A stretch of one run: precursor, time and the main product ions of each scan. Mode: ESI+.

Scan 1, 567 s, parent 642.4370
105.0702 100
106.0750 4
111.0434 6
129.0544 13
184.0774 5
239.2341 8
257.2257 5
385.2897 13
625.4028 4

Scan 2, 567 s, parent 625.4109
477.9898 5
540.0047 12
622.0298 100
623.0318 35

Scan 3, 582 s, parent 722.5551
85.0332 2
135.0802 2
145.1015 2
162.1070 2
184.0716 11
238.1780 2
272.2562 2
353.1136 2
370.3568 2
383.3310 5
405.2631 2
522.5208 2
538.5162 2
539.5399 3
540.5159 2
719.5157 2
720.4869 3
722.5539 100

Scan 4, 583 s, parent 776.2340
157.1213 17
167.0506 22
184.0722 100
215.1616 14
223.0629 18
285.0096 26
299.0615 42
314.1823 12
355.0690 77
356.0706 30
357.0714 16
359.0260 49
360.0309 14
361.0126 12
371.1003 13
429.0864 30
773.5333 28
774.5327 27

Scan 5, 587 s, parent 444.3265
97.1044 6
136.0766 11
149.0240 9
151.0744 4
179.0662 5
213.0717 5
259.1942 4
264.1837 5
337.0930 4
344.2339 5
360.2264 9
386.7262 5
388.2620 10
389.2820 5
415.2838 4
428.2967 5
442.3692 4
444.3298 100

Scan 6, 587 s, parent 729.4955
124.9994 5
135.1169 5
184.0706 4
262.2505 5
264.2691 8
293.2136 7
294.2132 4
333.2014 7
367.3355 4
383.3232 15
384.3319 8
399.3100 4
473.2503 10
605.4864 4
627.4572 23
628.4633 8
719.4586 4
729.4935 100

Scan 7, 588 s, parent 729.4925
184.0726 13
220.1682 5
233.1135 5
275.1949 6
293.2098 10
333.2015 9
361.1219 8
369.3571 7
383.3272 32
384.3356 8
430.2942 5
473.2539 7
627.4501 25
629.4777 7
713.4844 6
727.4843 6
727.5568 7
729.4911 100

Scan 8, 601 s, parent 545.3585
119.0640 7
135.0826 4
163.1474 5
177.0126 100
184.0704 5
206.1305 4
256.2164 5
259.0549 4
267.2153 6
356.1743 4
366.3130 4
389.2483 5
494.0080 4
545.3602 52

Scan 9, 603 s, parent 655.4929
99.0453 7
121.0978 7
313.2604 6
317.2054 17
318.2136 8
324.1396 6
339.2822 9
373.2311 15
383.3297 6
507.4044 6
508.4216 9
537.3923 6
595.3809 10
620.8185 7
633.1826 6
652.9392 8
653.3907 42
655.4943 100

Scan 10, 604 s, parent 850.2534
167.0555 14
223.0624 32
281.0489 13
285.0091 10
297.0802 14
299.0606 43
300.0629 11
341.0167 14
355.0690 100
356.0720 31
357.0689 19
359.0311 37
360.0300 15
371.0999 31
373.0802 16
429.0879 18
430.0914 13
445.1163 12

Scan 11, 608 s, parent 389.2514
149.0417 6
193.1429 5
225.0428 16
246.1149 6
256.1497 6
273.1252 6
285.1376 5
329.1993 6
353.2479 6
385.2235 5
387.1115 6
387.2333 30
387.2788 20
389.2482 100

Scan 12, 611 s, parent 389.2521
79.0545 6
111.0488 8
115.9621 6
131.0828 7
177.1266 7
186.1346 5
199.1503 8
223.0848 5
225.0458 5
242.2050 6
267.1462 6
271.1923 6
283.1475 6
293.1884 5
307.2393 12
387.2302 23
387.2721 14
389.2497 100

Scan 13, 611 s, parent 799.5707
135.1133 4
184.0748 9
239.2415 4
249.1589 5
271.1035 4
333.2019 11
334.1991 4
369.3554 7
382.2195 6
432.2100 4
447.3006 4
489.3535 8
543.3352 9
627.4556 6
765.5525 4
796.5590 4
797.5496 10
799.5724 100

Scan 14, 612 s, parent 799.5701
115.0764 6
173.1196 5
184.0701 20
185.1179 5
187.0832 5
199.0932 6
317.2018 6
333.1999 7
479.3047 5
489.3593 12
543.3364 17
606.5009 5
627.4554 5
628.4745 8
661.4810 6
737.4688 5
797.5463 18
799.5660 100

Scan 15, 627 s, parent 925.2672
223.0632 23
225.0442 17
239.0947 15
285.0117 18
297.0782 15
299.0614 46
355.0710 100
356.0703 42
357.0654 22
358.0635 15
359.0286 57
371.1029 46
372.1024 15
373.0972 15
429.0902 45
430.0840 16
922.0087 63
923.0132 22

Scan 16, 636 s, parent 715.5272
136.1219 2
147.1194 2
221.1310 2
243.2035 1
333.2032 25
334.2063 3
335.2185 4
347.1509 2
348.1789 1
351.1431 2
363.2515 1
369.3517 1
405.3120 2
433.2849 1
484.3040 2
506.3417 1
576.5061 2
715.5276 100

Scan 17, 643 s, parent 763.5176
95.0114 4
98.0714 11
99.0757 5
101.0715 100
111.1146 5
227.0921 4
325.2088 8
325.2523 7
327.2255 7
393.2237 5
448.3011 4
495.2699 4
663.4440 8
706.8132 6
747.7617 5
760.5454 9
761.5762 18
763.5133 7

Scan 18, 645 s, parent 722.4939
439.2014 19
440.2101 5
495.2662 100
496.2676 26
551.3282 99
552.3310 31
553.3380 8
607.3904 75
608.3950 33
609.3942 5
663.4534 50
664.4569 20
665.4620 5
685.4352 17

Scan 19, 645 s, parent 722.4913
383.1468 4
439.2053 19
440.2082 6
495.2669 100
496.2715 26
551.3286 86
552.3322 29
553.3317 5
607.3911 62
608.3925 27
609.3974 7
663.4524 25
664.4600 15
685.4329 18

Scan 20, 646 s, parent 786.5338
123.0911 27
124.0873 100
125.0805 47
191.0704 14
239.0847 7
253.1017 9
264.2659 12
369.3525 8
415.2089 8
495.2669 17
496.2673 7
551.3291 27
552.3299 7
559.4113 7
607.3828 12
663.4501 11
784.0334 7
784.5485 7

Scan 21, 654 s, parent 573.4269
161.1306 6
205.0822 100
206.0834 15
573.4260 23

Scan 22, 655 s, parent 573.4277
205.0830 100
206.0858 13
573.4219 28

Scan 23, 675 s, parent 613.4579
149.1279 4
243.2163 5
245.1139 100
246.1169 13
247.1182 5
335.9522 4
613.4525 23

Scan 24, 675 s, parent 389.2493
131.0827 6
133.0223 7
149.0253 6
163.1067 6
222.0565 6
289.0634 6
387.2345 42
387.2697 28
387.3778 6
389.2489 100

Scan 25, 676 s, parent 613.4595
109.0990 5
119.0881 5
161.1355 6
175.1554 4
245.1154 100
246.1142 28
247.1174 5
281.0428 6
282.2726 4
613.4578 36

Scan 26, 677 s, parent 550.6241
231.5407 4
282.3557 5
433.2132 4
447.2553 7
550.6260 100

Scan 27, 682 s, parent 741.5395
81.0701 6
151.1462 4
175.1495 9
245.1121 12
250.1099 4
263.1332 4
369.3480 9
370.1768 5
371.3619 6
373.1979 100
374.2126 9
375.2140 48
613.4741 4
739.5003 4
741.5455 68

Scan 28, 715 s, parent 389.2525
185.0802 4
195.1099 4
347.1442 5
350.1648 5
387.2251 18
387.2440 19
389.2504 100

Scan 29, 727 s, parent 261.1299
121.0728 5
122.0704 11
131.0866 6
133.0631 9
161.0959 12
162.1091 8
170.0798 6
174.1040 6
178.0138 5
186.1226 6
189.0906 5
191.0094 5
200.0937 6
202.1205 6
206.1305 6
242.1398 8
259.1815 8
261.1290 100

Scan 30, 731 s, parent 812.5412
146.9809 16
184.0733 100
185.0744 10
513.2609 6
515.3645 7
541.3865 51
542.3896 20
611.4594 11
612.4644 10
629.4784 28
630.4710 14
637.3818 7
665.3793 66
666.3809 27
724.4531 57
725.4533 23
726.4508 9
753.4527 15

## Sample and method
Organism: Mus musculus
Acquired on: impact
This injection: extract: methanol-water (1:1); method: C18 RP-UHPLC, Bruker Maxis Impact, positive ESI; health: colorectal cancer; material: caecum tissue
Project: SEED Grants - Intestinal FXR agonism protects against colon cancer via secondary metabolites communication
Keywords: SEED Grants, Mouse, GNPS, Metabolomics
